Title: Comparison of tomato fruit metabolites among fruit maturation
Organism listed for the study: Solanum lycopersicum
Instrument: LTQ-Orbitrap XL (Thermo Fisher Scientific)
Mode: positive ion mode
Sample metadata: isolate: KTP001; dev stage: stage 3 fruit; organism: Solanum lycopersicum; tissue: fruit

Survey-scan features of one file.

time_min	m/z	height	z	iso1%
82.81	102.091	3.4e5	-	-
83.10	102.091	4.2e5	-	-
83.46	102.091	3.4e5	-	-
84.25	102.091	3.3e5	-	-
88.24	308.001	8.9e5	-	-
88.24	309.998	8.9e5	-	-
88.24	377.041	3.7e5	-	-
88.24	379.038	3.7e5	-	-
88.44	680.480	7.4e5	1	44
88.44	663.454	7.0e5	1	42
94.82	235.180	7.6e6	1	15
97.96	141.959	8.4e5	-	-
97.99	184.986	2.0e6	1	6
97.99	139.988	3.5e5	-	-
97.99	140.996	3.4e5	-	-
98.01	110.020	3.7e5	-	-
98.06	141.959	1.8e6	1	3
98.06	182.985	1.5e6	1	6
98.06	102.091	8.0e5	-	-
98.12	113.964	7.3e5	1	3
98.14	102.091	1.1e6	-	-
98.14	122.964	6.2e5	1	4
98.17	132.004	4.3e5	1	4
98.20	141.959	1.6e6	1	3
98.25	113.964	6.5e5	1	2
98.40	158.003	1.6e6	-	-
98.43	102.091	1.2e6	-	-
98.43	132.004	4.6e5	-	-
98.61	113.964	3.9e5	-	-
98.70	158.003	1.6e6	-	-
98.70	141.959	9.1e5	-	-
98.70	182.985	7.9e5	-	-
98.75	102.091	1.2e6	-	-
98.81	132.004	3.5e5	-	-
98.91	182.985	6.4e5	-	-
99.06	102.091	1.4e6	-	-
99.09	171.149	3.4e5	-	-
99.48	102.091	1.4e6	-	-
99.67	102.091	1.3e6	-	-
